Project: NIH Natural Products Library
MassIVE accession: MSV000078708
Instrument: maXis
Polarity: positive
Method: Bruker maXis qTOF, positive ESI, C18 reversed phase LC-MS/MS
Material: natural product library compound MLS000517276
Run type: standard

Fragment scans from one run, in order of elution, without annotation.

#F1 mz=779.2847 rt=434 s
[119.9048   56; 170.0254   52; 173.9956   65; 179.8725   83; 196.2391   50; 225.9169   46; 228.0308   29; 267.1167   77; 317.1439   27; 321.0297   63; 350.1133   83; 391.3108   71; 403.9507   90; 420.8606   21; 429.1404   56; 441.1175   75; 522.8393   52; 527.6057   48; 537.3831   100; 543.4491   25; 618.6192   25; 672.6786   65; 693.4586   71; 694.4758   48; 707.5070   58; 726.0121   63; 777.3794   29; 777.5348   73]

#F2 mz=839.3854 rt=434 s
[184.8866   35; 241.0384   29; 248.0221   31; 252.8757   31; 286.0737   37; 288.9253   35; 294.9272   30; 325.2675   85; 342.7654   32; 347.7859   27; 363.8607   28; 392.2602   37; 399.1926   27; 431.1506   24; 459.3134   31; 488.5124   23; 502.8599   29; 524.8299   36; 537.3898   100; 538.3969   76; 547.7213   23; 557.5184   25; 581.8531   30; 653.5623   30; 836.2479   33; 836.5126   35; 837.5486   83; 837.6298   35]

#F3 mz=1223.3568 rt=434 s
[156.9877   21; 207.8767   21; 222.9561   27; 226.9501   22; 270.9753   20; 297.0741   20; 359.0288   20; 362.9312   20; 409.1519   40; 410.1640   21; 411.1321   30; 462.2570   21; 503.3018   28; 509.2354   20; 517.3156   20; 537.4009   34; 538.3859   22; 577.2678   22; 577.3344   100; 578.3337   85; 579.3301   84; 580.3392   57; 598.8357   25; 625.6784   22; 693.3538   21; 709.3791   60; 710.3764   31; 711.3849   32]

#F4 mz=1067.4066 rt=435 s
[158.9590   15; 218.0415   20; 226.9572   20; 270.9885   15; 285.1219   15; 301.2118   17; 321.8612   15; 372.1649   14; 392.8005   13; 392.8912   13; 451.1139   14; 474.7324   21; 522.4390   14; 537.3712   30; 537.4056   24; 551.4033   31; 552.4239   14; 553.2553   55; 553.3666   100; 553.5780   14; 554.1354   16; 554.3732   25; 555.2791   19; 555.3694   58; 608.1302   15; 629.8873   15; 685.7185   14; 707.7983   16]

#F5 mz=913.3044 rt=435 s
[117.9471   5; 122.9224   6; 150.1294   6; 156.1422   10; 157.1399   4; 216.9262   5; 226.9532   4; 227.9948   5; 243.0677   10; 289.0641   4; 300.1488   5; 306.1750   5; 335.9373   5; 357.1421   6; 358.3128   5; 371.1597   4; 380.3609   5; 398.7833   5; 399.2086   100; 400.2092   24; 401.2029   24; 417.8365   4; 420.7953   5; 439.9229   5; 493.9603   5; 537.3910   11; 691.4896   5; 783.6683   5]

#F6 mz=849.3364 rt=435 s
[136.0515   32; 158.9514   30; 161.0258   41; 183.1788   32; 184.8879   41; 226.9457   53; 239.1080   33; 242.8991   26; 265.9568   28; 291.8999   24; 335.2299   47; 337.1105   30; 338.3455   34; 367.1789   28; 452.2263   28; 478.1513   34; 493.4119   28; 523.3128   24; 537.3922   100; 537.9789   32; 538.3959   28; 539.3925   42; 563.3420   33; 647.7902   32; 738.7017   26; 779.5564   34; 805.3446   28; 847.6247   27]

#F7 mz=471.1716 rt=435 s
[172.1219   82; 178.2321   80; 204.9203   77; 209.0751   86; 332.0526   59; 417.2143   100; 421.3140   59; 425.3065   66; 425.4050   27; 469.3058   91]

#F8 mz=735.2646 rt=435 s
[143.1145   84; 173.1487   84; 184.8906   61; 226.9592   86; 239.9335   51; 315.0139   100; 321.3437   49; 325.2120   59; 357.1609   59; 364.9246   73; 375.4395   61; 416.7876   76; 419.2372   47; 460.7521   61; 465.8629   51; 483.2611   73; 498.8335   57; 534.4947   75; 537.3729   55; 537.4205   78; 538.4175   63; 562.3457   57; 649.4375   75; 650.4422   47; 669.4204   53; 672.5910   69; 672.9318   73; 733.5135   71]

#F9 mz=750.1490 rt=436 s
[147.1155   10; 231.0099   9; 252.8790   17; 265.1849   9; 286.7374   10; 295.0777   10; 319.0609   9; 331.0959   12; 331.1502   9; 353.0688   9; 389.1014   10; 505.1925   8; 537.4055   14; 538.4014   10; 613.3588   10; 631.4213   16; 632.4024   11; 653.3282   10; 693.3529   19; 694.3578   22; 695.3416   13; 696.3427   21; 697.3356   9; 709.3798   100; 710.3765   38; 711.0002   9; 711.3792   83; 712.3733   33]

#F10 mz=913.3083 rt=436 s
[95.0874   11; 123.9395   8; 156.1436   13; 158.9615   7; 200.2548   7; 216.9467   12; 233.9139   8; 243.9424   8; 261.0108   9; 294.1382   9; 358.1471   10; 358.2932   7; 358.3143   9; 397.1951   9; 399.2093   100; 400.2124   31; 401.2092   13; 401.2792   7; 402.2246   7; 421.8984   9; 429.8087   7; 434.8864   11; 481.2027   8; 537.3839   10; 540.4238   8; 599.8201   10; 692.7305   7; 911.6301   9]

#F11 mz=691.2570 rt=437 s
[176.0441   48; 182.0788   91; 184.8825   56; 191.9111   57; 348.7889   44; 350.1023   57; 365.6969   56; 402.6718   63; 415.7968   65; 433.9489   54; 441.5400   57; 453.0309   72; 498.7892   57; 527.4139   83; 537.3745   65; 538.4084   65; 551.2479   54; 561.4777   81; 562.9359   54; 580.7880   91; 598.8456   65; 605.4175   48; 626.8541   78; 627.8860   100; 633.7294   57; 656.8485   74; 689.5128   54; 689.5546   89]

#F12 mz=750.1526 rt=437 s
[158.9614   10; 171.1145   10; 265.9598   9; 320.8585   9; 433.1074   10; 440.1314   12; 464.2016   9; 485.7536   9; 488.2087   11; 537.3901   10; 538.3912   9; 553.1282   9; 553.2593   10; 584.9776   9; 607.4332   10; 629.4474   9; 637.3063   9; 653.3095   11; 693.3368   18; 694.3607   14; 694.8375   9; 695.3428   22; 709.3775   100; 710.3802   58; 711.3847   76; 712.3868   18; 713.3908   13; 747.7080   12]

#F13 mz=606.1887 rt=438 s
[135.1270   22; 180.9444   21; 227.0310   17; 285.0109   26; 287.1451   21; 290.6904   17; 299.0704   25; 306.1435   23; 337.1346   29; 378.9026   14; 381.2850   21; 411.2757   17; 441.3348   24; 463.2802   15; 525.5139   26; 537.0189   18; 537.3926   100; 538.3867   48; 539.3818   18; 544.3865   16; 549.8378   20; 557.3866   16; 603.3087   24; 603.3955   31; 603.4535   34; 604.3174   15; 604.4081   27; 604.4200   15]

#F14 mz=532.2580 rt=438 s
[115.0236   44; 135.0018   44; 143.0145   100; 157.1024   45; 173.1302   43; 175.0393   38; 184.1308   27; 184.8932   27; 193.0873   27; 195.0086   59; 195.0336   39; 199.1521   19; 222.8610   14; 242.1175   43; 242.8896   45; 301.1633   57; 306.1017   31; 310.8662   38; 339.9030   34; 369.9143   27; 386.1897   39; 397.2028   33; 427.2704   25; 490.3431   28; 490.5114   42; 528.8360   44; 529.3533   20; 530.3842   36]

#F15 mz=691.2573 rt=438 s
[125.0943   73; 156.1658   69; 158.9589   69; 174.0769   71; 184.8896   62; 217.0169   56; 236.9247   79; 270.2943   58; 283.8931   60; 286.1039   54; 331.1065   67; 371.1671   88; 373.2175   65; 385.1578   87; 387.2229   100; 397.7186   69; 415.7843   54; 425.1339   85; 507.9336   56; 515.0364   56; 537.3998   63; 538.3988   71; 549.6885   87; 565.7771   58; 587.5654   56; 605.4090   62; 621.4686   58; 670.5327   56]

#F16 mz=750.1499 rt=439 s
[132.9883   13; 218.9092   13; 226.9591   16; 265.2041   16; 271.0801   13; 315.0384   15; 387.1991   14; 387.2104   13; 387.2232   15; 473.1546   14; 476.2685   13; 489.1788   18; 491.2169   17; 496.4890   13; 503.1901   13; 537.3726   14; 615.3908   14; 641.7557   17; 653.3115   14; 655.3163   13; 693.3427   28; 694.3536   22; 695.3415   28; 709.1223   17; 709.3760   100; 710.3829   85; 711.3747   82; 712.3727   38]

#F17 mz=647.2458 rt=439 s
[121.0188   39; 137.0142   71; 141.1309   60; 153.0059   57; 155.0214   53; 224.8770   48; 226.9471   43; 241.9012   40; 264.9680   40; 269.8233   57; 277.2193   41; 306.9276   40; 372.1686   49; 388.8029   66; 391.2989   44; 392.3152   41; 439.4094   40; 494.1945   52; 525.3177   57; 531.3196   44; 537.3926   41; 538.4022   44; 553.5543   45; 559.1359   47; 561.4263   53; 562.3835   47; 605.3861   100; 645.4921   48]

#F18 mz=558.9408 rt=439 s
[182.9822   64; 184.9014   83; 216.9261   91; 225.0412   85; 268.9543   89; 282.3092   51; 309.1142   55; 309.8600   68; 311.3015   19; 327.2104   75; 332.8000   43; 353.8472   36; 439.3389   91; 442.1631   49; 504.3247   100; 533.3079   72; 557.3726   51]

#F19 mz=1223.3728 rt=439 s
[227.9556   23; 263.7185   16; 341.2179   18; 342.6532   16; 378.7864   17; 409.1416   20; 411.1516   18; 417.4174   17; 463.1988   21; 488.8686   16; 538.3849   35; 540.1736   16; 576.1301   19; 577.3333   100; 577.5689   16; 578.3313   59; 579.3276   77; 580.3391   32; 581.6801   17; 608.8663   17; 613.3239   19; 634.6262   17; 709.3745   41; 710.3765   18; 711.3754   50; 712.3819   16; 760.9472   17; 1097.0382   16]

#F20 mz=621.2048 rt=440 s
[168.9397   25; 191.0270   23; 191.1067   19; 240.9580   100; 241.9584   21; 242.9577   35; 243.9423   21; 363.0980   21; 374.1909   27; 391.3107   22; 409.1530   56; 412.1642   21; 438.3254   23; 450.1504   21; 496.8926   24; 533.3401   26; 537.3922   52; 538.4191   25; 539.4569   27; 545.3994   22; 557.3350   22; 578.3297   27; 584.3713   44; 584.8860   35; 585.3869   25; 618.3518   24; 618.5002   21; 618.8864   22]

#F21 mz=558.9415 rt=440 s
[115.0771   60; 116.9830   50; 149.8541   62; 174.1428   75; 209.0321   79; 216.9263   100; 224.7728   67; 230.1548   62; 235.8112   44; 252.2623   77; 270.8740   50; 296.9029   94; 336.8537   79; 368.2210   92; 401.2395   79; 421.9355   90; 444.2250   71; 471.3391   62; 473.3114   54; 488.0994   77; 503.1639   50; 537.5546   58; 551.4825   50; 555.3639   77; 557.4388   56]

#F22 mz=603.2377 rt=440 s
[107.0864   45; 121.1044   30; 151.1995   38; 156.9455   31; 185.8907   45; 239.0989   31; 261.1165   29; 281.3205   43; 290.3549   30; 316.7544   30; 359.9763   27; 361.2198   27; 367.1943   30; 401.2555   34; 413.3170   34; 441.1054   44; 444.2082   51; 480.8493   30; 486.1139   37; 515.4030   39; 517.3673   39; 537.3878   100; 538.3934   50; 568.4937   48; 569.8659   37; 586.9777   46; 599.6888   33; 601.5033   35]

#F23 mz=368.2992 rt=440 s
[107.9718   73; 152.9716   100; 173.1331   35; 184.8853   78; 241.1220   55; 288.7903   59; 324.3334   63; 346.3587   41; 358.1058   45; 361.2008   71]

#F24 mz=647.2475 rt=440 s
[121.0156   80; 122.0216   74; 123.9906   76; 133.0688   92; 139.0135   68; 153.0053   82; 158.9691   100; 200.9427   66; 243.0667   84; 249.9789   88; 252.8791   82; 253.0532   86; 257.1985   100; 298.9434   60; 347.1741   62; 360.8529   70; 367.7896   68; 374.2992   78; 390.2803   72; 536.3463   82; 537.3923   98; 547.3259   72; 561.4128   90; 562.3932   82; 578.3734   62; 579.3023   68; 606.8895   74; 645.4423   70]

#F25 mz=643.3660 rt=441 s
[121.0138   55; 122.0128   39; 124.0083   35; 127.0520   30; 138.9830   31; 146.8241   28; 153.0014   38; 156.0268   31; 173.0126   28; 174.1323   37; 243.9457   31; 255.2297   37; 259.0884   31; 284.2356   29; 284.2695   39; 293.1493   28; 312.3070   30; 371.1567   36; 373.3034   33; 391.2945   28; 562.8748   37; 585.9607   30; 640.4512   33; 640.8980   33; 640.9357   28; 641.4289   100; 641.4675   34; 641.5094   48]

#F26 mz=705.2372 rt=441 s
[184.8880   42; 218.0769   74; 226.9558   100; 242.8465   77; 282.8783   59; 291.2238   62; 300.1456   62; 310.6947   85; 333.0691   66; 368.3852   64; 380.7960   47; 387.7640   55; 387.7954   49; 406.2584   57; 424.8430   49; 462.2275   51; 489.8113   85; 502.3695   64; 537.3878   62; 570.8212   79; 601.9232   45; 645.3563   70; 655.9055   74; 667.5477   57; 670.8634   70; 702.4557   51; 703.4266   66; 703.4967   53]

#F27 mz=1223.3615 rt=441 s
[226.9535   37; 240.9573   16; 242.9426   18; 343.6601   12; 362.9277   14; 409.1457   20; 411.1412   16; 421.8537   20; 483.7691   14; 520.9301   15; 537.3871   21; 577.3316   100; 578.3276   54; 579.3334   50; 580.3265   28; 580.3688   19; 635.2388   13; 648.7230   13; 709.3728   55; 710.3881   13; 711.3349   13; 711.3803   21; 739.2702   13; 878.6670   13; 1085.7012   14; 1108.7052   13; 1177.5836   20; 1202.0023   15]

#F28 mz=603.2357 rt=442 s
[147.1160   42; 158.9590   48; 183.1115   32; 185.0747   48; 246.1451   32; 252.8695   39; 261.1523   30; 274.1759   34; 292.1588   28; 311.7549   29; 317.8710   50; 347.1443   34; 348.2205   31; 370.1917   59; 376.2113   37; 379.3214   35; 430.2244   34; 469.7716   34; 476.8076   28; 518.3076   33; 532.2287   27; 537.2222   29; 537.3919   100; 538.3926   86; 543.4075   28; 550.3143   33; 561.3457   31; 562.3647   28]

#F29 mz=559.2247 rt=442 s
[138.0179   88; 173.0780   63; 281.2837   69; 330.8280   51; 336.7585   65; 345.7810   71; 347.1554   31; 359.1497   86; 385.1346   45; 402.7177   10; 406.9926   39; 411.3123   100; 468.9351   65; 493.7082   90; 505.7787   86; 516.3430   47; 554.1120   31; 554.8900   45; 557.4998   35; 559.2257   84]

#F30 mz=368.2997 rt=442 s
[138.0436   95; 139.1167   83; 149.9332   12; 185.8983   69; 253.2779   12; 258.9121   81; 271.1360   74; 295.1221   81; 306.9696   17; 324.3118   100; 324.3369   88]

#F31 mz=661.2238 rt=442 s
[117.0863   91; 184.8879   55; 186.8905   57; 226.9472   74; 236.1382   70; 253.8877   89; 301.1289   64; 307.8350   66; 320.8587   87; 334.1158   91; 335.2883   53; 367.1827   100; 371.1635   81; 387.7756   64; 389.1996   70; 407.2979   81; 440.1777   72; 447.9028   85; 483.7514   96; 489.2166   68; 517.4289   55; 527.3865   74; 533.0693   79; 535.9313   77; 569.3241   64; 581.3301   98; 602.3575   62; 615.4455   64]

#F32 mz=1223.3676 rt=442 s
[158.9640   23; 223.0573   20; 226.9492   34; 240.9566   40; 242.9518   21; 354.2256   25; 355.0877   21; 362.8669   24; 381.1959   24; 409.1337   40; 411.1431   20; 435.2102   21; 449.1589   26; 455.7164   22; 508.9482   23; 525.2725   23; 562.0013   21; 577.3389   100; 578.3399   36; 579.1775   28; 579.3300   79; 580.3173   32; 581.3189   26; 662.0668   22; 709.3871   36; 711.3820   21; 980.2504   23; 1066.2490   25]

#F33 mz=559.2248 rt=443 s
[161.0259   34; 173.0703   35; 221.1591   21; 267.1560   29; 271.0543   39; 293.7904   32; 301.1429   27; 301.2059   100; 302.2156   28; 312.9405   32; 338.0859   24; 346.1699   23; 355.2380   41; 358.1661   20; 359.2253   28; 379.3294   21; 424.3387   23; 445.3710   26; 475.7437   37; 502.8694   33; 514.0574   36; 515.0958   24; 515.3036   25; 540.4149   34; 555.1577   28; 556.3400   30]

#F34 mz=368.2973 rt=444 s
[98.9848   73; 140.9680   71; 166.9848   100; 188.1525   80; 240.0539   92; 259.0820   100; 268.2502   61; 301.2120   51; 331.3171   63; 339.1627   61; 339.2103   67; 366.7941   45]

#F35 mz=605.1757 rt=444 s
[95.0525   22; 149.1046   26; 165.0538   16; 172.8216   16; 201.1318   19; 202.1322   17; 220.1480   19; 224.7788   17; 256.1336   31; 274.1332   21; 274.1629   19; 275.1590   18; 287.1624   20; 292.1688   16; 311.1534   21; 311.1765   20; 312.3035   15; 321.2155   16; 342.1859   24; 517.3749   19; 537.3922   100; 538.3961   46; 539.4088   18; 540.4196   17; 543.4404   16; 550.8051   16; 602.3683   35; 603.4336   38]

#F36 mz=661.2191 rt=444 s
[107.9635   77; 123.0593   59; 184.8922   74; 209.7896   54; 212.9958   61; 256.1687   66; 260.1499   66; 264.1457   34; 301.2092   100; 302.2180   39; 371.1539   71; 416.4908   57; 433.3566   49; 435.2479   61; 466.3187   57; 473.1383   56; 495.2886   64; 505.3137   33; 532.3439   43; 551.3470   46; 556.5936   44; 592.4150   57; 618.9070   44; 626.9293   66; 658.4312   79; 659.3150   79; 659.4070   41; 659.4764   71]

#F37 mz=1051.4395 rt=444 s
[537.3948   100; 538.3977   32; 539.3940   10; 540.3942   2]

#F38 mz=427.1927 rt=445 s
[117.9990   14; 133.0894   30; 155.0116   28; 180.1744   25; 184.8988   33; 207.2002   4; 228.2654   24; 252.9677   32; 295.1906   23; 309.1564   18; 311.2948   100; 312.2964   21; 325.3198   10; 326.8004   16; 347.7342   20; 361.2991   14; 379.1897   33; 385.1685   27; 421.2651   29]

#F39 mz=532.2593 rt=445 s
[119.0803   46; 142.9670   32; 143.0172   100; 146.0197   51; 156.0815   15; 226.9443   49; 243.9394   51; 247.8938   6; 259.7679   18; 276.1767   29; 276.3454   17; 296.9782   36; 304.0406   60; 327.2107   44; 343.2727   38; 369.1954   47; 385.7873   37; 408.1821   26; 411.4174   49; 419.2781   46; 462.7624   36; 483.3795   40; 488.3235   41; 496.8177   51; 529.3687   82; 529.4409   40; 530.2884   37; 530.3965   59]

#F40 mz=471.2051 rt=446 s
[116.0503   98; 129.9919   100; 144.0805   60; 168.1028   29; 172.1099   76; 173.1147   71; 204.0921   71; 221.9115   56; 254.8515   73; 287.7461   65; 308.2123   45; 311.7550   75; 314.6644   76; 326.1855   76; 332.6986   58; 332.8802   67; 341.3065   62; 466.0736   36; 467.7723   42; 468.1297   51; 468.3407   53; 469.3362   53]

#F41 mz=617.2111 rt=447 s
[135.0020   76; 162.9408   53; 166.0755   49; 167.0105   61; 170.9403   71; 186.9440   53; 189.1119   59; 194.9949   61; 240.9633   71; 291.8864   64; 293.1800   90; 301.2119   66; 309.3174   78; 315.1059   85; 328.9087   56; 329.1180   63; 339.1552   64; 411.1631   63; 469.3534   69; 499.0294   53; 577.3337   100; 577.8900   66; 578.3541   47; 584.3815   85; 614.3430   85; 614.3797   47; 614.8830   59; 615.4359   69]

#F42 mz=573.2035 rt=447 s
[139.1144   93; 168.9396   89; 194.0317   60; 200.8665   73; 203.0897   91; 243.8337   100; 295.3137   69; 311.9061   20; 316.8606   44; 331.1250   84; 371.1596   84; 398.2868   58; 435.3433   84; 453.8957   82; 470.4622   73; 485.3506   56; 485.3813   40; 500.4665   40; 510.8314   73; 518.5910   11; 527.4095   67; 538.8012   84; 549.6564   100]

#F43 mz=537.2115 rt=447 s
[142.1140   51; 259.0339   81; 264.9322   75; 273.1027   53; 275.2415   56; 286.0302   63; 311.3756   56; 314.8092   73; 331.1761   76; 369.2036   56; 370.2044   53; 370.2148   81; 382.7637   63; 384.3657   68; 396.8344   51; 399.1969   63; 400.1877   71; 406.1621   68; 427.2010   100; 445.3415   53; 471.2224   63; 473.7661   54; 494.8899   59; 496.2988   86; 501.9280   51; 534.0303   56; 535.1486   58; 535.4018   75]

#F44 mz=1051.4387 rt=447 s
[537.3942   100; 538.3975   47; 539.3959   12; 540.3994   2]

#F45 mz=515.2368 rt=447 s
[115.0219   25; 116.0227   21; 128.9502   6; 133.0343   15; 136.0260   23; 143.0182   100; 145.0042   21; 145.0209   6; 145.1672   4; 193.1013   23; 294.0189   16; 296.0598   22; 326.7501   13; 339.1736   27; 429.3072   24; 473.3027   13; 496.4496   6; 512.3350   19; 513.3180   14; 513.4167   17]

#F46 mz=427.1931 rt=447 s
[107.9697   49; 128.9570   45; 148.1098   30; 152.0818   71; 152.1702   51; 155.0191   54; 216.8354   30; 222.9058   6; 233.1871   46; 277.1235   6; 287.0915   16; 304.1621   45; 309.2720   34; 311.2987   100; 353.9898   31; 371.7698   56; 380.2020   46; 389.2076   50; 413.2077   55; 423.6911   37; 423.7361   29; 425.3190   29]

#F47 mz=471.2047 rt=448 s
[117.0583   72; 128.1435   74; 129.0904   54; 129.9851   58; 172.1106   86; 172.1315   74; 173.1200   70; 184.8907   47; 185.1804   70; 191.0739   54; 195.1478   67; 197.9408   53; 204.9346   60; 213.9233   40; 226.9503   61; 227.0943   100; 306.1299   58; 342.2079   56; 355.2866   67; 357.7782   86; 362.1963   44; 441.9626   46; 469.3251   61; 469.3578   70]

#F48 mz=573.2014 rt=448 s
[113.0599   75; 129.9897   81; 184.8826   70; 213.1468   94; 216.9233   85; 216.9644   32; 226.9533   66; 240.9613   72; 247.1736   87; 274.7530   34; 331.0997   77; 344.8195   68; 353.1066   85; 371.1752   77; 371.2021   26; 378.2253   25; 409.1679   51; 435.8417   49; 452.8066   68; 505.3135   49; 507.5036   62; 531.1459   55; 562.4829   100; 568.8021   45; 570.3220   89; 570.4409   40; 571.2825   57; 571.3970   59]

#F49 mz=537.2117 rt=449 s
[137.0631   35; 147.1159   29; 164.0451   31; 165.0075   35; 174.9682   29; 184.8931   100; 188.0922   52; 199.0987   38; 215.0891   40; 231.7909   32; 253.8641   38; 270.8409   32; 271.1555   38; 277.1165   30; 357.0140   31; 369.2073   46; 371.1595   33; 376.7671   34; 388.4576   29; 464.0515   30; 467.4706   44; 469.3098   35; 479.2354   42; 503.0740   47; 516.2974   34; 520.8159   37; 523.4081   30; 533.8090   34]

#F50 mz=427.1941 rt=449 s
[178.9794   89; 184.8905   65; 205.1738   61; 245.8952   61; 246.1262   100; 249.2962   58; 251.1537   51; 300.7558   63; 303.8391   70; 309.2751   58; 310.2875   51; 310.7469   42; 311.2956   65; 313.2147   19; 409.0910   54; 411.7238   18; 424.4816   32; 425.4786   56]

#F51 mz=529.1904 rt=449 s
[134.9394   70; 197.9826   8; 203.8361   75; 225.1129   46; 240.1492   51; 271.8409   63; 283.2563   66; 304.0993   56; 311.1154   68; 324.3330   46; 366.2411   58; 397.7424   20; 414.2274   68; 414.3733   19; 420.7339   76; 447.2835   80; 459.4071   51; 484.5875   73; 496.8394   70; 521.6884   42; 525.8516   100; 526.3583   41; 527.3928   51]
